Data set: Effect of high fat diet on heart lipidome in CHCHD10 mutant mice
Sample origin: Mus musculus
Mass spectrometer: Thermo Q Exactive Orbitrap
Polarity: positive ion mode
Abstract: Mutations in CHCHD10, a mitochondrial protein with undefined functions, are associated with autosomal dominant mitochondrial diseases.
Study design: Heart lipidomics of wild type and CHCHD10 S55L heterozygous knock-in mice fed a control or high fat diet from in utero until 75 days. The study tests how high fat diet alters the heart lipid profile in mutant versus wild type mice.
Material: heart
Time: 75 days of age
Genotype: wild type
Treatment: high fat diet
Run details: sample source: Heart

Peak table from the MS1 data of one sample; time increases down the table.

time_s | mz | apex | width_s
1245 | 775.6686 | 1.1e6 | 13
1245 | 738.6006 | 9.8e5 | 9
1246 | 866.6612 | 6.0e6 | 9
1246 | 819.6935 | 2.8e6 | 9
1246 | 645.5435 | 1.3e6 | 13
1246 | 625.5174 | 8.1e5 | 9
1247 | 1191.7782 | 1.8e6 | 12
1247 | 872.6356 | 8.4e5 | 13
1247 | 388.3416 | 8.0e5 | 168
1247 | 665.5788 | 4.0e5 | 5
1248 | 604.5775 | 5.5e6 | 9
1248 | 552.6075 | 4.9e6 | 13
1248 | 642.5451 | 3.8e6 | 10
1248 | 588.5572 | 3.5e6 | 9
1248 | 385.2731 | 3.1e6 | 9
1248 | 706.5739 | 1.6e6 | 9
1248 | 802.6774 | 1.4e6 | 10
1250 | 626.5129 | 6.0e6 | 12
1250 | 839.6971 | 2.5e6 | 12
1250 | 569.5399 | 2.1e6 | 9
1250 | 668.5608 | 1.7e6 | 10
1250 | 648.5537 | 9.9e5 | 8
1250 | 345.3265 | 8.3e5 | 8
1250 | 751.5603 | 7.7e5 | 16
1250 | 633.6163 | 4.9e5 | 13
1250 | 587.5496 | 4.6e5 | 3
1251 | 868.6771 | 4.6e6 | 12
1251 | 846.6203 | 2.5e6 | 12
1251 | 810.1508 | 1.0e6 | 8
1251 | 1198.0873 | 1.0e6 | 9
1251 | 609.5333 | 9.5e5 | 10
1251 | 896.6356 | 6.7e5 | 12
1251 | 599.5439 | 5.2e5 | 5
1251 | 647.6297 | 4.7e5 | 9
1251 | 886.5864 | 4.6e5 | 11
1251 | 845.7208 | 3.3e5 | 9
1252 | 732.5850 | 3.8e6 | 19
1252 | 647.5013 | 6.4e5 | 13
1252 | 598.5410 | 6.1e5 | 8
1253 | 783.6093 | 5.0e6 | 11
1253 | 808.6200 | 3.0e6 | 12
1253 | 877.6389 | 8.6e5 | 13
1253 | 814.1225 | 3.3e5 | 6
1254 | 813.6062 | 7.4e5 | 5
1254 | 823.1603 | 6.2e5 | 14
1255 | 894.6272 | 1.5e6 | 14
1255 | 762.6372 | 5.2e5 | 7
1255 | 591.5521 | 3.6e5 | 12
1255 | 890.6590 | 3.1e5 | 5
1255 | 997.7377 | 2.9e5 | 5
1257 | 778.5720 | 2.6e6 | 13
1257 | 864.6452 | 1.1e6 | 9
1257 | 615.4955 | 9.0e5 | 24
1257 | 826.5727 | 6.4e5 | 13
1257 | 848.6563 | 4.8e5 | 7
1257 | 832.5827 | 3.7e5 | 17
1257 | 599.5030 | 3.7e5 | 34
1257 | 755.5771 | 3.5e5 | 8
1257 | 673.5143 | 3.4e5 | 11
1257 | 631.4688 | 3.0e5 | 9
1258 | 568.5662 | 3.5e6 | 9
1258 | 998.3085 | 6.3e5 | 7
1258 | 800.5534 | 4.9e5 | 12
1258 | 997.3079 | 4.9e5 | 7
1258 | 996.3094 | 4.7e5 | 8
1259 | 712.5853 | 3.3e6 | 9
1259 | 717.5416 | 1.5e6 | 8
1259 | 800.6678 | 1.2e6 | 19
1259 | 651.5352 | 8.9e5 | 8
1259 | 738.6239 | 7.3e5 | 9
1259 | 920.6411 | 7.0e5 | 12
1259 | 590.5480 | 6.9e5 | 9
1259 | 771.6364 | 6.6e5 | 11
1259 | 804.6444 | 5.4e5 | 9
1259 | 733.5172 | 4.3e5 | 7
1259 | 742.6182 | 4.2e5 | 11
1260 | 649.5161 | 4.3e6 | 14
1260 | 822.6406 | 1.4e6 | 7
1260 | 654.5532 | 1.2e6 | 11
1260 | 665.4898 | 1.1e6 | 17
1260 | 832.6216 | 5.4e5 | 8
1260 | 868.6069 | 4.2e5 | 21
1260 | 635.5408 | 3.7e5 | 12
1260 | 790.5330 | 3.2e5 | 11
1260 | 793.6136 | 2.9e5 | 9
1261 | 644.5607 | 5.8e6 | 15
1261 | 669.5448 | 4.9e6 | 8
1261 | 341.3046 | 3.9e6 | 9
1261 | 670.5762 | 2.1e6 | 9
1261 | 828.6473 | 1.5e6 | 24
1261 | 902.6986 | 1.2e6 | 9
1261 | 675.5319 | 1.1e6 | 12
1261 | 609.5233 | 1.1e6 | 8
1261 | 728.6208 | 1.0e6 | 7
1261 | 311.2365 | 6.1e5 | 8
1261 | 776.5046 | 4.4e5 | 9
1261 | 786.2320 | 3.9e5 | 8
1262 | 580.5658 | 6.6e6 | 9
1262 | 667.5264 | 5.0e6 | 12
1262 | 800.6154 | 1.2e6 | 13
1262 | 850.6305 | 7.0e5 | 9
1262 | 389.3045 | 4.3e5 | 11
1262 | 785.2313 | 4.1e5 | 6
1262 | 646.5456 | 4.0e5 | 12
1262 | 894.6931 | 3.4e5 | 18
1262 | 822.5971 | 2.9e5 | 9
1264 | 562.5554 | 6.9e6 | 9
1264 | 806.6044 | 3.8e6 | 11
1264 | 602.5474 | 2.7e6 | 11
1264 | 650.5711 | 1.5e6 | 11
1264 | 683.5007 | 1.4e6 | 12
1264 | 756.6340 | 1.4e6 | 12
1264 | 879.7024 | 6.3e5 | 9
1264 | 664.6214 | 6.1e5 | 7
1264 | 716.6160 | 4.9e5 | 13
1264 | 600.5199 | 4.4e5 | 9
1265 | 748.5844 | 6.8e6 | 9
1265 | 758.6020 | 2.2e6 | 20
1265 | 796.5824 | 2.2e6 | 12
1265 | 624.5556 | 1.9e6 | 12
1265 | 671.5562 | 1.6e6 | 11
1265 | 782.6492 | 1.5e6 | 15
1265 | 629.5115 | 9.6e5 | 11
1265 | 828.5877 | 9.6e5 | 11
1265 | 632.5971 | 8.0e5 | 17
1265 | 909.7083 | 5.0e5 | 13
1265 | 745.6216 | 4.8e5 | 8
1265 | 645.4858 | 2.9e5 | 14
1265 | 589.5170 | 2.8e5 | 8
1266 | 612.5917 | 1.9e6 | 12
1266 | 634.5742 | 9.2e5 | 9
1266 | 813.6195 | 7.9e5 | 15
1266 | 655.5266 | 5.4e5 | 13
1266 | 654.5800 | 4.2e5 | 14
1267 | 587.5480 | 4.3e6 | 9
1267 | 638.6551 | 2.0e6 | 9
1267 | 770.5661 | 1.6e6 | 11
1267 | 610.6260 | 9.6e5 | 8
1267 | 603.5223 | 8.9e5 | 8
1267 | 982.7152 | 8.8e5 | 8
1267 | 960.7331 | 7.5e5 | 9
1267 | 818.5633 | 5.1e5 | 12
1267 | 856.6775 | 4.1e5 | 8
1267 | 1056.8276 | 3.9e5 | 7
1267 | 310.3100 | 3.4e5 | 7
1267 | 282.2788 | 3.1e5 | 11
1267 | 1152.1077 | 3.0e5 | 7
1268 | 824.6156 | 1.4e6 | 9
1268 | 852.6825 | 1.4e6 | 12
1268 | 626.5351 | 1.2e6 | 11
1268 | 623.6190 | 1.1e6 | 11
1268 | 624.6421 | 9.7e5 | 9
1268 | 876.6832 | 9.5e5 | 11
1268 | 764.6391 | 9.2e5 | 18
1268 | 609.6043 | 8.6e5 | 9
1268 | 1136.8017 | 6.0e5 | 8
1268 | 1130.1254 | 5.4e5 | 7
1268 | 744.5890 | 3.9e5 | 14
1268 | 369.3512 | 2.8e5 | 17
1270 | 832.6623 | 6.2e6 | 9
1270 | 588.5710 | 4.3e6 | 8
1270 | 810.6822 | 3.6e6 | 9
1270 | 628.5635 | 3.1e6 | 9
1270 | 607.5853 | 2.3e6 | 9
1270 | 848.6369 | 8.7e5 | 9
1270 | 1158.7838 | 7.0e5 | 8
1270 | 618.5451 | 6.7e5 | 11
1270 | 623.5003 | 5.4e5 | 8
1270 | 728.6395 | 4.7e5 | 13
1270 | 795.6086 | 3.5e5 | 10
1271 | 792.6683 | 1.0e6 | 9
1272 | 804.6461 | 1.1e6 | 11
1272 | 590.5487 | 2.8e5 | 8
1273 | 827.6991 | 5.1e6 | 15
1273 | 568.5656 | 1.2e6 | 10
1273 | 849.6811 | 8.7e5 | 11
1273 | 698.5922 | 7.9e5 | 19
1274 | 833.7090 | 3.9e6 | 9
1274 | 811.6630 | 1.8e6 | 8
1274 | 830.6614 | 1.6e6 | 17
1274 | 822.6211 | 1.4e6 | 6
1274 | 855.6923 | 7.7e5 | 9
1274 | 880.6751 | 5.7e5 | 8
1274 | 881.6228 | 3.9e5 | 6
1275 | 766.6540 | 2.7e6 | 9
1275 | 774.6364 | 1.4e6 | 11
1275 | 858.6370 | 7.6e5 | 9
1275 | 604.6019 | 5.0e5 | 8
1275 | 622.6131 | 4.1e5 | 6
1275 | 796.6192 | 3.3e5 | 15
1277 | 839.6384 | 2.1e6 | 7
1277 | 908.6425 | 1.5e6 | 11
1277 | 657.5065 | 1.1e6 | 9
1277 | 754.6541 | 9.3e5 | 14
1277 | 891.6548 | 7.3e5 | 7
1277 | 724.6085 | 3.3e5 | 15
1278 | 878.6985 | 2.7e6 | 11
1278 | 704.6171 | 1.3e6 | 9
1278 | 719.5577 | 9.9e5 | 18
1278 | 691.6049 | 8.7e5 | 11
1278 | 780.6688 | 6.0e5 | 14
1278 | 699.4956 | 2.9e5 | 6
1278 | 656.6168 | 2.8e5 | 7
1279 | 627.5341 | 5.0e6 | 10
1279 | 714.6024 | 3.0e6 | 12
1279 | 1160.0009 | 5.2e5 | 7
1279 | 854.6020 | 3.5e5 | 10
1279 | 904.7134 | 3.3e5 | 6
1279 | 697.5753 | 3.2e5 | 11
1280 | 361.2731 | 3.1e6 | 10
1280 | 607.4696 | 1.7e6 | 10
1280 | 670.5351 | 1.3e6 | 10
1280 | 287.2365 | 1.1e6 | 8
1280 | 666.5820 | 8.6e5 | 6
1280 | 569.5141 | 8.5e5 | 7
1280 | 784.6209 | 7.8e5 | 11
1280 | 752.5049 | 7.2e5 | 13
1280 | 785.6247 | 6.6e5 | 7
1280 | 844.6428 | 3.3e5 | 5
1281 | 595.5290 | 6.6e6 | 8
1281 | 693.5417 | 5.5e6 | 10
1281 | 912.7054 | 2.7e6 | 10
1281 | 1186.0172 | 2.0e6 | 8
1281 | 671.5594 | 1.7e6 | 10
1281 | 655.5649 | 1.6e6 | 8
1281 | 832.6188 | 1.5e6 | 14
1281 | 672.5914 | 1.1e6 | 10
1281 | 654.6023 | 6.6e5 | 12
1281 | 831.6952 | 6.2e5 | 11
1281 | 677.5477 | 5.4e5 | 6
1281 | 566.5503 | 4.7e5 | 17
1281 | 917.6617 | 4.6e5 | 12
1281 | 746.6395 | 4.6e5 | 7
1281 | 269.2259 | 4.4e5 | 7
1281 | 746.3240 | 3.8e5 | 5
1281 | 735.5137 | 3.5e5 | 12
1281 | 515.4122 | 3.4e5 | 44
1281 | 1131.2954 | 3.2e5 | 6
1281 | 728.6015 | 3.2e5 | 15
1283 | 646.5758 | 3.7e6 | 10
1283 | 852.6831 | 2.1e6 | 10
1283 | 651.5316 | 1.9e6 | 11
1283 | 830.6021 | 1.5e6 | 11
1283 | 387.2888 | 1.3e6 | 10
1283 | 798.6333 | 7.6e5 | 10
1283 | 895.6813 | 6.4e5 | 8
1283 | 620.5602 | 3.3e5 | 10
1284 | 725.3956 | 2.1e6 | 8
1284 | 856.6765 | 1.2e6 | 10
1284 | 918.6976 | 9.6e5 | 8
1284 | 639.5186 | 6.1e5 | 13
1286 | 704.5814 | 5.7e6 | 12
1286 | 702.4882 | 7.2e5 | 13
1286 | 711.5136 | 6.3e5 | 13
1286 | 738.6233 | 4.6e5 | 12
1286 | 710.5412 | 4.5e5 | 7
1286 | 694.6336 | 3.3e5 | 17
1287 | 365.3045 | 1.5e6 | 9
1287 | 1070.8430 | 6.5e5 | 8
1287 | 709.5400 | 6.0e5 | 10
1287 | 712.6084 | 4.3e5 | 28
1287 | 796.6647 | 2.9e5 | 11
1289 | 728.5042 | 1.1e6 | 15
1289 | 1070.3258 | 3.9e5 | 7
1290 | 746.6068 | 4.5e6 | 8
1290 | 810.6359 | 2.8e6 | 9
1290 | 685.5164 | 2.5e6 | 9
1290 | 367.3202 | 1.2e6 | 11
1290 | 648.5628 | 1.0e6 | 11
1290 | 854.6970 | 9.4e5 | 15
1290 | 996.7313 | 9.4e5 | 11
1290 | 706.6327 | 3.9e5 | 9
1290 | 804.6694 | 3.6e5 | 6
1291 | 645.5315 | 3.8e6 | 9
1291 | 974.7495 | 1.5e6 | 9
1291 | 558.5605 | 1.3e6 | 9
1291 | 680.6179 | 1.2e6 | 17
1291 | 834.6356 | 1.1e6 | 9
1291 | 552.5711 | 1.0e6 | 9
1291 | 1084.8588 | 8.4e5 | 8
1291 | 644.5558 | 7.2e5 | 9
1291 | 264.2680 | 4.8e5 | 9
1291 | 754.5191 | 3.6e5 | 8
1291 | 731.5765 | 3.0e5 | 15
1292 | 695.7012 | 3.3e6 | 8
1292 | 632.5375 | 2.6e6 | 11
1292 | 681.6856 | 2.5e6 | 9
1292 | 638.6155 | 1.8e6 | 11
1292 | 684.5691 | 1.7e6 | 12
1292 | 1188.1556 | 1.4e6 | 7
1292 | 733.7168 | 1.4e6 | 11
1292 | 652.6339 | 1.0e6 | 11
1292 | 667.6672 | 7.8e5 | 9
1292 | 719.7021 | 4.4e5 | 9
1292 | 676.5863 | 3.9e5 | 21
1292 | 740.6166 | 2.9e5 | 9
1293 | 747.7324 | 1.8e6 | 11
1293 | 726.6236 | 1.2e6 | 13
1293 | 690.6483 | 9.5e5 | 12
1293 | 638.5275 | 6.2e5 | 7
1293 | 704.6649 | 5.9e5 | 12
1293 | 263.2365 | 4.2e5 | 8
1293 | 920.7088 | 3.8e5 | 15
1293 | 701.5413 | 3.8e5 | 8
1293 | 610.5929 | 3.5e5 | 8
1293 | 722.6651 | 3.0e5 | 9
1294 | 578.6589 | 1.3e6 | 9
1294 | 579.5345 | 1.1e6 | 11
1294 | 828.6838 | 1.0e6 | 15
1294 | 561.5237 | 8.7e5 | 11
1294 | 622.5765 | 5.8e5 | 11
1296 | 818.6621 | 6.8e6 | 11
1296 | 758.6042 | 5.2e6 | 11
1296 | 728.5810 | 1.3e6 | 8
1296 | 752.6390 | 1.3e6 | 11
1296 | 1052.7877 | 8.6e5 | 11
1296 | 754.5698 | 8.5e5 | 12
1296 | 606.5527 | 7.1e5 | 7
1296 | 1057.7433 | 3.8e5 | 7
1296 | 861.6751 | 3.6e5 | 21
1296 | 786.6804 | 3.4e5 | 9
1296 | 596.5613 | 3.3e5 | 16
1297 | 732.5888 | 4.0e6 | 9
1297 | 721.7169 | 2.1e6 | 9
1297 | 714.6029 | 1.3e6 | 8
1297 | 897.7132 | 5.5e5 | 19
1297 | 779.6582 | 4.6e5 | 11
1298 | 894.6933 | 4.3e6 | 9
1298 | 841.7146 | 4.0e6 | 11
1298 | 658.5527 | 2.3e6 | 11
1298 | 707.7017 | 1.8e6 | 8
1298 | 678.6497 | 9.6e5 | 9
1298 | 584.5762 | 6.7e5 | 7
1298 | 693.6862 | 6.4e5 | 9
1298 | 719.5589 | 5.4e5 | 7
1298 | 863.6962 | 4.3e5 | 9
1298 | 757.5933 | 3.5e5 | 16
1299 | 693.5420 | 3.9e6 | 8
1299 | 820.6639 | 3.0e6 | 11
1299 | 798.6811 | 3.0e6 | 9
1299 | 803.6992 | 2.8e6 | 9
1299 | 874.6523 | 1.6e6 | 11
1299 | 664.6316 | 1.5e6 | 9
1299 | 830.7065 | 1.3e6 | 9
1299 | 709.5149 | 1.0e6 | 9
1299 | 780.6689 | 9.1e5 | 11
1299 | 671.5596 | 7.8e5 | 5
1299 | 866.6603 | 6.4e5 | 12
1299 | 774.6346 | 5.2e5 | 9
1299 | 897.6394 | 4.5e5 | 12
1299 | 785.6233 | 4.4e5 | 20
1300 | 1026.7736 | 8.0e5 | 9
1300 | 930.7749 | 6.8e5 | 33
1300 | 768.6273 | 5.1e5 | 8
1300 | 825.6809 | 3.2e5 | 9
1301 | 853.6539 | 5.0e6 | 8
1301 | 838.1821 | 1.1e6 | 9
1301 | 904.7582 | 1.0e6 | 32
1301 | 1024.7659 | 4.9e5 | 8
1301 | 769.6312 | 4.1e5 | 5
1303 | 760.6193 | 1.7e6 | 12
1303 | 781.6719 | 5.3e5 | 13
1303 | 896.6383 | 4.9e5 | 17
1303 | 914.6152 | 4.0e5 | 9
1303 | 880.1705 | 3.5e5 | 7
1303 | 735.6076 | 2.8e5 | 5
1303 | 928.6694 | 2.8e5 | 8
1304 | 922.6586 | 2.3e6 | 12
1304 | 647.5593 | 2.1e6 | 8
1304 | 905.6688 | 8.3e5 | 12
1304 | 598.5581 | 2.8e5 | 6
1305 | 870.6933 | 6.7e6 | 10
1305 | 740.6402 | 2.4e6 | 10
1305 | 671.5500 | 7.5e5 | 7
1305 | 666.5656 | 7.5e5 | 10
1305 | 745.5950 | 7.3e5 | 10
1305 | 363.2887 | 4.7e5 | 9
1305 | 467.3728 | 4.2e5 | 11
1305 | 895.6391 | 3.8e5 | 12
1305 | 654.5511 | 3.0e5 | 7
1306 | 670.5762 | 4.4e6 | 10
1306 | 385.2732 | 2.0e6 | 10
1306 | 892.6747 | 6.8e5 | 8
1306 | 692.5814 | 6.1e5 | 11
1306 | 676.5854 | 4.7e5 | 8
1306 | 718.5970 | 3.6e5 | 11
1307 | 626.5713 | 2.2e6 | 10
1307 | 675.5318 | 1.5e6 | 10
1307 | 657.5424 | 8.9e5 | 14
1307 | 591.5338 | 6.2e5 | 8
1307 | 691.5037 | 5.4e5 | 8
1307 | 647.5017 | 4.5e5 | 6
1307 | 1098.8759 | 3.8e5 | 7
1307 | 600.5553 | 3.6e5 | 10
1307 | 1054.7848 | 3.6e5 | 13
1309 | 766.6550 | 3.8e6 | 11
1309 | 652.5871 | 2.0e6 | 17
1309 | 850.6731 | 1.8e6 | 8
1309 | 631.5270 | 1.4e6 | 10
1309 | 646.5768 | 1.3e6 | 11
